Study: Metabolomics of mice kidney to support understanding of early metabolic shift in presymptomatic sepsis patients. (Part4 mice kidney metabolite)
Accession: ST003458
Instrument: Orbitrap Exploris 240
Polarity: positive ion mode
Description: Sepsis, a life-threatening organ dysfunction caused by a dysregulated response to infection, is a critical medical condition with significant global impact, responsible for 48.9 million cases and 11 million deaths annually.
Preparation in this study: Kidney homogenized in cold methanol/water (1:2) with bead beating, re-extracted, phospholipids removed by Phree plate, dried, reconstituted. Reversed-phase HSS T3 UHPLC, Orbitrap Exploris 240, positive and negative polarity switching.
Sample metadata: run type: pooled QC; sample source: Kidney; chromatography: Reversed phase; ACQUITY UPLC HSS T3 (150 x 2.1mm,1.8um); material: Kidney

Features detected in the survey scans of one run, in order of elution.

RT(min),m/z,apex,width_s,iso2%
9.17,319.284,7.6e5,4,-
9.17,459.179,7.6e5,4,-
9.17,247.227,7.0e5,8,-
9.17,747.561,6.0e5,3,-
9.17,712.031,4.6e5,12,-
9.17,742.770,2.9e5,5,-
9.18,747.720,1.0e6,11,-
9.18,675.463,7.7e5,12,-
9.18,886.541,7.6e5,15,-
9.18,675.750,4.2e5,3,-
9.18,745.717,4.1e5,7,-
9.18,711.433,3.6e5,4,-
9.18,709.735,2.4e5,6,-
9.19,834.451,1.8e6,7,-
9.19,747.985,5.0e5,10,-
9.19,788.482,2.9e5,6,-
9.21,291.253,1.2e6,7,-
9.21,682.291,6.2e5,9,-
9.21,789.371,5.6e5,13,-
9.21,427.267,5.2e5,5,-
9.21,335.279,5.1e5,9,-
9.21,887.479,3.8e5,10,-
9.21,326.378,3.8e5,3,-
9.21,838.623,2.9e5,7,-
9.21,440.358,2.8e5,3,-
9.21,660.309,2.7e5,83,-
9.21,484.385,2.7e5,5,-
9.21,664.457,2.5e5,43,-
9.22,709.336,2.1e6,6,-
9.22,746.827,1.5e6,8,-
9.22,835.685,7.7e5,11,-
9.22,789.094,7.5e5,8,-
9.22,710.284,6.6e5,12,-
9.22,945.244,6.4e5,13,-
9.22,352.306,5.8e5,6,-
9.22,308.280,5.6e5,9,-
9.22,675.320,4.6e5,5,-
9.22,742.930,4.1e5,3,-
9.22,396.332,3.8e5,7,-
9.23,273.185,1.3e6,4,-
9.23,835.509,8.5e5,13,-
9.23,834.627,8.0e5,7,-
9.23,710.435,7.4e5,11,-
9.23,791.144,6.7e5,7,-
9.23,835.744,6.3e5,11,-
9.23,886.105,6.2e5,9,-
9.23,789.482,5.7e5,9,-
9.23,708.584,5.4e5,4,-
9.23,787.145,3.8e5,5,-
9.23,749.770,3.3e5,7,-
9.23,793.367,2.8e5,9,-
9.24,746.405,1.9e6,11,-
9.24,746.774,1.8e6,9,-
9.24,886.354,1.6e6,7,-
9.24,886.229,1.5e6,7,-
9.24,886.291,1.3e6,12,-
9.24,886.417,1.3e6,9,-
9.24,789.259,1.1e6,5,-
9.24,790.922,1.1e6,3,-
9.24,746.879,1.0e6,12,-
9.24,835.451,9.5e5,10,-
9.24,789.316,8.7e5,9,-
9.24,886.667,7.0e5,12,-
9.24,790.977,6.4e5,11,-
9.24,834.687,6.3e5,5,-
9.24,746.300,6.1e5,9,-
9.24,749.349,5.7e5,9,-
9.24,946.775,5.5e5,6,-
9.24,711.931,5.5e5,9,-
9.24,835.276,5.4e5,7,-
9.24,749.295,5.3e5,11,-
9.24,708.282,4.3e5,8,-
9.24,749.611,3.8e5,12,-
9.24,255.232,3.7e5,14,-
9.24,837.623,3.4e5,15,-
9.24,158.027,2.8e5,87,-
9.25,886.480,1.7e6,8,-
9.25,945.309,1.2e6,8,-
9.25,834.569,1.2e6,10,-
9.25,789.203,9.9e5,11,-
9.25,789.147,9.5e5,11,-
9.25,709.084,8.6e5,11,-
9.25,788.316,8.4e5,8,-
9.25,710.335,7.4e5,10,-
9.25,749.454,7.0e5,13,-
9.25,886.729,6.4e5,7,-
9.25,792.256,6.3e5,9,-
9.25,710.583,6.2e5,13,-
9.25,749.559,6.1e5,7,-
9.25,746.933,5.9e5,5,-
9.25,946.642,4.5e5,9,-
9.25,748.034,4.1e5,4,-
9.25,749.928,4.0e5,5,-
9.25,792.310,3.6e5,8,-
9.25,637.469,2.4e5,21,-
9.26,746.721,2.1e6,9,-
9.26,359.243,2.0e6,4,-
9.26,834.157,1.8e6,9,-
9.26,709.135,1.4e6,14,-
9.26,709.536,1.3e6,6,-
9.26,747.825,1.2e6,6,-
9.26,487.231,1.2e6,4,-
9.26,834.038,1.2e6,5,-
9.26,945.376,1.0e6,5,-
9.26,835.804,1.0e6,5,-
9.26,394.280,9.8e5,5,-
9.26,465.249,9.6e5,4,-
9.26,747.931,8.6e5,9,-
9.26,791.033,8.2e5,7,-
9.26,363.311,7.8e5,3,-
9.26,833.982,6.9e5,11,-
9.26,711.282,6.2e5,6,-
9.26,746.246,5.4e5,7,-
9.26,749.190,5.3e5,14,-
9.26,946.909,5.1e5,6,-
9.26,889.661,4.7e5,4,-
9.26,887.790,4.7e5,12,-
9.26,95.085,4.5e5,5,-
9.26,711.881,4.5e5,11,-
9.26,503.205,4.4e5,3,-
9.26,790.369,4.1e5,12,-
9.26,791.368,4.1e5,6,-
9.26,745.823,4.0e5,10,-
9.26,792.088,3.7e5,8,-
9.26,745.562,3.7e5,7,-
9.26,837.215,3.6e5,5,-
9.26,711.534,3.4e5,9,-
9.26,748.717,3.2e5,5,-
9.26,708.632,3.1e5,4,-
9.27,834.393,1.9e6,9,-
9.27,834.098,1.5e6,8,-
9.27,834.510,1.4e6,9,-
9.27,675.510,1.3e6,9,-
9.27,675.558,1.2e6,5,-
9.27,712.132,1.2e6,5,-
9.27,787.704,1.2e6,4,-
9.27,886.166,1.2e6,7,-
9.27,292.248,1.1e6,3,-
9.27,746.353,1.1e6,10,-
9.27,945.111,1.1e6,6,-
9.27,887.604,8.8e5,5,-
9.27,749.506,7.4e5,14,-
9.27,745.668,7.3e5,7,-
9.27,835.627,7.2e5,9,-
9.27,749.400,7.1e5,9,-
9.27,837.562,6.7e5,7,-
9.27,675.748,6.6e5,3,-
9.27,946.840,6.5e5,7,-
9.27,887.853,6.3e5,5,-
9.27,711.982,6.3e5,7,-
9.27,747.876,6.1e5,10,-
9.27,789.535,5.6e5,4,-
9.27,887.665,5.5e5,10,-
9.27,945.710,5.4e5,7,-
9.27,746.985,5.3e5,11,-
9.27,750.556,5.1e5,11,-
9.27,323.200,5.0e5,4,-
9.27,109.101,4.9e5,5,-
9.27,318.244,4.5e5,3,-
9.27,887.542,4.4e5,7,-
9.27,792.141,4.3e5,6,-
9.27,415.209,4.3e5,5,-
9.27,749.244,4.1e5,7,-
9.27,747.143,3.7e5,6,-
9.27,889.914,3.5e5,6,-
9.27,836.919,2.9e5,7,-
9.27,830.214,2.5e5,5,-
9.28,788.261,1.5e6,5,-
9.28,787.760,1.3e6,11,-
9.28,675.605,1.1e6,7,-
9.28,709.586,9.0e5,3,-
9.28,675.796,8.6e5,8,-
9.28,834.744,7.0e5,6,-
9.28,788.371,6.8e5,5,-
9.28,945.642,6.4e5,8,-
9.28,945.578,6.1e5,11,-
9.28,837.447,4.9e5,9,-
9.28,790.811,4.3e5,18,-
9.28,748.559,4.0e5,5,-
9.28,887.977,3.9e5,3,-
9.28,750.141,3.8e5,5,-
9.28,838.916,3.7e5,7,-
9.28,791.203,3.6e5,8,-
9.28,790.427,3.3e5,4,-
9.29,675.700,1.3e6,5,-
9.29,709.485,1.2e6,6,-
9.29,191.179,9.6e5,4,-
9.29,268.227,8.9e5,3,-
9.29,945.176,7.6e5,10,-
9.29,837.506,7.2e5,7,-
9.29,709.035,6.6e5,10,-
9.29,675.367,6.2e5,13,-
9.29,710.534,6.0e5,12,-
9.29,790.866,5.2e5,14,-
9.29,750.452,4.6e5,5,-
9.29,837.269,4.5e5,11,-
9.29,748.929,3.4e5,13,-
9.30,747.614,9.2e5,8,-
9.30,837.388,4.2e5,14,-
9.30,793.422,3.4e5,6,-
